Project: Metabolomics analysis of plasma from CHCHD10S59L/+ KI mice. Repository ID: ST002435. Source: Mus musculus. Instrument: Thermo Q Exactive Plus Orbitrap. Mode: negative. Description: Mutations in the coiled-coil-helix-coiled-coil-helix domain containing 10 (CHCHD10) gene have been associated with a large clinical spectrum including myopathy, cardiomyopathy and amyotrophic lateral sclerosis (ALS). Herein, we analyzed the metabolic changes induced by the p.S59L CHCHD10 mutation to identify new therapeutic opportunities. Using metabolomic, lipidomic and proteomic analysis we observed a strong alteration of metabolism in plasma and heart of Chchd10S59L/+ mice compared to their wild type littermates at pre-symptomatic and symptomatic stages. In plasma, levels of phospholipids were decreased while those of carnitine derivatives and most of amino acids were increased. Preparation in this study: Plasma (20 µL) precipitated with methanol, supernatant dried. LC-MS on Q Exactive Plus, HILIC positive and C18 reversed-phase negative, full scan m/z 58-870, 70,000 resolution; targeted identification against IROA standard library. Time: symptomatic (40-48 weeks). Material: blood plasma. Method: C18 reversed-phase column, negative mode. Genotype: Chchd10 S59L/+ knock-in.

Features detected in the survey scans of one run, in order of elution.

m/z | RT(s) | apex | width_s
378.076 | 51 | 6.9e5 | 2
361.000 | 51 | 5.7e5 | 2
332.029 | 51 | 3.4e5 | 2
496.975 | 51 | 2.9e5 | 1
180.033 | 51 | 2.7e5 | 2
255.072 | 51 | 2.5e5 | 2
141.018 | 51 | 2.2e5 | 3
414.037 | 51 | 2.0e5 | 2
166.028 | 51 | 1.8e5 | 2
223.932 | 51 | 1.6e5 | 3
243.028 | 51 | 1.5e5 | 2
160.061 | 51 | 8.2e5 | 2
322.914 | 51 | 5.9e5 | 2
207.051 | 51 | 5.2e5 | 4
318.009 | 51 | 4.8e5 | 2
189.088 | 51 | 3.8e5 | 2
480.019 | 51 | 3.6e5 | 2
349.125 | 51 | 3.3e5 | 2
107.034 | 51 | 3.1e5 | 2
328.099 | 51 | 3.0e5 | 1
171.946 | 51 | 2.2e5 | 2
390.902 | 51 | 2.1e5 | 3
186.113 | 51 | 2.1e5 | 5
91.002 | 51 | 1.9e5 | 2
387.115 | 51 | 1.8e5 | 2
147.029 | 51 | 1.6e5 | 3
159.029 | 51 | 1.6e5 | 2
203.017 | 51 | 7.6e5 | 1
68.994 | 51 | 6.1e5 | 3
323.979 | 51 | 6.0e5 | 2
344.984 | 51 | 4.4e5 | 1
286.061 | 51 | 3.9e5 | 3
253.057 | 51 | 3.2e5 | 1
345.021 | 51 | 3.1e5 | 1
265.021 | 51 | 2.9e5 | 2
239.077 | 51 | 2.7e5 | 2
390.042 | 51 | 2.5e5 | 3
322.044 | 51 | 2.3e5 | 2
391.967 | 51 | 2.1e5 | 2
186.938 | 51 | 1.9e5 | 2
294.048 | 51 | 1.9e5 | 1
267.073 | 51 | 1.7e5 | 2
333.936 | 51 | 1.4e5 | 2
114.933 | 52 | 8.6e5 | 3
203.020 | 52 | 7.6e5 | 1
190.017 | 52 | 4.5e5 | 2
354.073 | 52 | 4.5e5 | 2
163.024 | 52 | 4.1e5 | 2
203.067 | 52 | 3.9e5 | 3
222.915 | 52 | 3.6e5 | 1
133.024 | 52 | 2.8e5 | 2
159.077 | 52 | 2.7e5 | 3
113.925 | 52 | 1.8e5 | 3
301.925 | 52 | 8.7e5 | 1
176.935 | 52 | 7.5e5 | 2
183.962 | 52 | 7.3e5 | 2
368.060 | 52 | 6.8e5 | 3
99.925 | 52 | 6.3e5 | 3
333.060 | 52 | 6.2e5 | 2
295.006 | 52 | 6.0e5 | 1
132.867 | 52 | 5.6e5 | 1
209.030 | 52 | 5.6e5 | 2
267.945 | 52 | 5.1e5 | 1
256.060 | 52 | 5.1e5 | 2
232.047 | 52 | 4.8e5 | 2
174.886 | 52 | 4.5e5 | 1
322.000 | 52 | 3.8e5 | 2
210.065 | 52 | 2.8e5 | 2
424.032 | 52 | 2.6e5 | 4
250.994 | 52 | 2.6e5 | 2
152.001 | 52 | 2.5e5 | 2
245.043 | 52 | 2.5e5 | 1
221.984 | 52 | 1.9e5 | 2
258.057 | 52 | 1.8e5 | 2
200.067 | 52 | 1.6e5 | 2
234.869 | 52 | 8.7e5 | 1
136.917 | 52 | 7.3e5 | 1
290.965 | 52 | 7.0e5 | 1
208.845 | 52 | 6.4e5 | 2
221.863 | 52 | 6.4e5 | 1
223.831 | 52 | 5.9e5 | 1
236.866 | 52 | 5.6e5 | 1
328.805 | 52 | 5.4e5 | 1
239.925 | 52 | 5.3e5 | 1
198.917 | 52 | 5.3e5 | 2
316.981 | 52 | 4.8e5 | 2
254.989 | 52 | 4.2e5 | 2
326.760 | 52 | 4.1e5 | 2
196.894 | 52 | 3.9e5 | 2
241.922 | 52 | 3.7e5 | 1
334.992 | 52 | 3.6e5 | 2
334.843 | 52 | 3.6e5 | 1
235.003 | 52 | 3.3e5 | 2
380.005 | 52 | 3.2e5 | 2
352.965 | 52 | 3.1e5 | 1
285.096 | 52 | 3.1e5 | 4
213.053 | 52 | 3.0e5 | 3
292.962 | 52 | 2.8e5 | 1
378.982 | 52 | 2.7e5 | 1
567.022 | 52 | 2.6e5 | 1
288.817 | 52 | 2.0e5 | 1
307.980 | 52 | 2.0e5 | 2
332.063 | 52 | 1.8e5 | 2
162.912 | 52 | 1.6e5 | 2
194.985 | 53 | 6.6e5 | 2
212.839 | 53 | 5.7e5 | 1
469.045 | 53 | 5.6e5 | 2
323.079 | 53 | 5.2e5 | 1
382.052 | 53 | 4.4e5 | 1
196.072 | 53 | 4.4e5 | 2
545.041 | 53 | 3.9e5 | 2
253.010 | 53 | 3.6e5 | 2
348.924 | 53 | 3.5e5 | 1
166.038 | 53 | 3.5e5 | 2
272.796 | 53 | 3.1e5 | 2
138.914 | 53 | 3.1e5 | 1
245.980 | 53 | 3.0e5 | 2
274.840 | 53 | 2.9e5 | 1
166.860 | 53 | 2.9e5 | 1
168.857 | 53 | 2.8e5 | 1
284.775 | 53 | 2.7e5 | 1
188.104 | 53 | 2.5e5 | 2
225.986 | 53 | 2.5e5 | 1
363.877 | 53 | 2.5e5 | 2
178.857 | 53 | 2.3e5 | 1
324.763 | 53 | 2.3e5 | 2
286.924 | 53 | 2.2e5 | 2
239.034 | 53 | 2.2e5 | 1
523.058 | 53 | 2.0e5 | 2
112.895 | 53 | 1.8e5 | 3
288.921 | 53 | 1.5e5 | 2
228.965 | 53 | 8.3e5 | 3
110.898 | 53 | 7.7e5 | 5
170.832 | 53 | 3.2e5 | 3
230.962 | 53 | 3.1e5 | 5
296.087 | 53 | 2.6e5 | 2
221.951 | 53 | 2.3e5 | 3
250.947 | 53 | 1.9e5 | 2
229.048 | 53 | 1.8e5 | 4
185.056 | 53 | 1.6e5 | 3
252.945 | 53 | 1.5e5 | 1
204.004 | 53 | 1.5e5 | 2
195.884 | 53 | 1.9e5 | 4
197.732 | 53 | 1.7e5 | 1
172.829 | 53 | 1.5e5 | 5
172.009 | 54 | 2.2e5 | 3
197.022 | 54 | 7.4e5 | 10
269.055 | 54 | 7.0e5 | 2
271.052 | 54 | 2.9e5 | 1
185.022 | 54 | 3.8e5 | 3
165.836 | 54 | 1.4e5 | 7
162.977 | 54 | 3.3e5 | 3
210.088 | 54 | 1.4e5 | 1
230.072 | 55 | 4.3e5 | 2
289.924 | 55 | 2.4e5 | 3
180.842 | 55 | 2.3e5 | 1
213.017 | 55 | 1.8e5 | 6
143.864 | 55 | 1.4e5 | 2
323.904 | 55 | 1.5e5 | 3
278.055 | 55 | 5.4e5 | 2
194.095 | 55 | 3.4e5 | 2
232.069 | 55 | 3.3e5 | 2
231.052 | 55 | 2.1e5 | 2
162.835 | 55 | 3.9e5 | 5
208.837 | 55 | 1.5e5 | 3
280.052 | 55 | 1.5e5 | 2
149.045 | 56 | 4.1e5 | 4
287.927 | 56 | 2.8e5 | 3
701.192 | 56 | 2.4e5 | 2
437.042 | 56 | 2.4e5 | 2
289.070 | 56 | 2.1e5 | 2
117.928 | 56 | 8.7e5 | 4
203.844 | 56 | 3.7e5 | 17
539.139 | 56 | 2.6e5 | 3
435.045 | 56 | 2.6e5 | 2
209.066 | 56 | 2.1e5 | 3
253.050 | 56 | 1.5e5 | 3
145.061 | 56 | 8.7e5 | 4
247.094 | 56 | 3.5e5 | 2
286.971 | 56 | 1.9e5 | 4
239.034 | 56 | 1.6e5 | 1
152.001 | 56 | 1.4e5 | 1
221.834 | 57 | 8.0e5 | 2
199.969 | 57 | 7.7e5 | 2
308.099 | 57 | 7.0e5 | 2
216.928 | 57 | 6.9e5 | 1
212.886 | 57 | 6.3e5 | 1
223.831 | 57 | 5.6e5 | 2
257.811 | 57 | 5.4e5 | 2
214.883 | 57 | 4.5e5 | 1
267.073 | 57 | 4.3e5 | 2
194.946 | 57 | 3.5e5 | 1
167.836 | 57 | 2.4e5 | 8
289.034 | 57 | 2.1e5 | 8
177.040 | 57 | 1.9e5 | 4
206.840 | 57 | 1.6e5 | 14
168.849 | 57 | 1.5e5 | 7
253.784 | 57 | 1.5e5 | 13
272.843 | 57 | 1.5e5 | 1
98.973 | 57 | 1.5e5 | 2
